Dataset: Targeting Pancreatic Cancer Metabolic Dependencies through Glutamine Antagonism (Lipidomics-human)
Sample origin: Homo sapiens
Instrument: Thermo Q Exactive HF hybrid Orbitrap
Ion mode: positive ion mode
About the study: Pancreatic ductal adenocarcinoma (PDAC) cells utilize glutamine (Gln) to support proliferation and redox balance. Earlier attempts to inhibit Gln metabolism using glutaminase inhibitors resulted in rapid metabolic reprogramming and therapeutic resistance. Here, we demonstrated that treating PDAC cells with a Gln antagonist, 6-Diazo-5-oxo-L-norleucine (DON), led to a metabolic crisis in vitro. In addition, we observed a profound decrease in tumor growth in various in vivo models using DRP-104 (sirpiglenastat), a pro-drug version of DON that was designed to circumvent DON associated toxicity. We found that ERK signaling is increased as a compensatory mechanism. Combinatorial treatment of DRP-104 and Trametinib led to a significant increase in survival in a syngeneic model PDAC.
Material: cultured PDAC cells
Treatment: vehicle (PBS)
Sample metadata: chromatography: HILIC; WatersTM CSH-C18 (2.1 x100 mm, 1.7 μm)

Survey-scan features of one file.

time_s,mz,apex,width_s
520,140.021,2.5e4,48
520,130.933,2.4e4,19
520,116.002,2.1e4,41
522,84.082,1.2e5,129
522,77.769,2.2e4,10
523,174.039,9.3e4,17
524,129.103,1.1e5,15
524,148.097,2.9e4,15
524,304.937,1.9e4,29
527,77.746,2.2e4,10
533,118.109,1.6e5,4
533,118.063,1.6e5,4
533,206.102,8.6e4,15
533,72.092,8.3e4,6
533,301.990,2.5e4,11
533,164.067,2.4e4,10
534,273.048,3.6e4,16
534,202.043,3.2e4,19
534,236.018,2.0e4,21
534,126.066,2.0e4,11
535,237.052,6.7e4,19
535,121.473,5.1e4,11
535,77.769,4.7e4,7
537,314.138,7.0e4,14
537,121.518,6.6e4,8
537,77.746,4.3e4,10
537,342.134,3.0e4,14
537,96.081,2.7e4,16
537,319.060,2.4e4,12
537,262.052,1.9e4,18
538,238.086,1.3e5,19
538,212.151,1.1e5,16
538,76.089,9.6e4,11
538,212.041,7.9e4,12
538,77.746,5.2e4,8
538,168.064,4.0e4,14
538,335.086,3.2e4,15
538,301.111,2.7e4,12
538,356.217,2.4e4,10
538,146.081,2.3e4,15
538,273.111,2.3e4,8
538,279.112,2.0e4,14
538,295.093,2.0e4,10
540,119.083,7.6e4,14
540,77.769,5.8e4,6
540,336.120,5.1e4,14
540,140.068,4.7e4,12
540,320.152,4.3e4,11
540,485.996,3.4e4,8
540,77.734,3.2e4,12
540,121.452,3.1e4,16
540,390.191,2.5e4,10
540,196.064,2.5e4,10
540,95.025,2.0e4,14
540,117.783,2.0e4,10
540,434.154,1.9e4,12
541,117.068,4.8e4,4
541,77.747,4.1e4,8
541,73.079,3.8e4,16
541,310.176,2.1e4,15
541,268.085,2.0e4,11
541,119.066,2.0e4,12
541,126.104,1.8e4,11
542,121.519,7.9e4,6
542,121.497,5.4e4,6
542,113.035,3.1e4,7
542,203.275,2.3e4,49
544,72.093,1.3e5,11
544,244.100,3.2e4,16
544,126.066,2.1e4,8
544,209.201,1.9e4,15
545,121.473,1.1e5,7
545,77.746,8.6e4,8
545,121.495,7.7e4,7
545,121.516,6.7e4,19
545,77.778,6.1e4,23
545,121.539,5.8e4,20
545,121.452,5.3e4,5
545,121.515,4.1e4,4
545,77.766,3.2e4,26
545,312.123,3.0e4,8
546,112.112,1.6e5,76
546,121.518,1.3e5,15
546,77.768,8.2e4,8
546,77.734,7.0e4,7
546,116.345,3.9e4,5
546,143.040,2.3e4,19
548,77.747,1.3e5,7
548,77.769,1.2e5,7
548,144.066,5.2e4,5
548,77.762,3.5e4,19
549,77.771,1.6e5,9
549,77.736,7.8e4,11
549,79.042,6.4e4,22
549,77.775,4.7e4,12
549,121.531,3.9e4,8
549,68.050,3.7e4,9
549,77.803,3.3e4,15
549,98.985,2.6e4,9
550,121.477,1.6e5,8
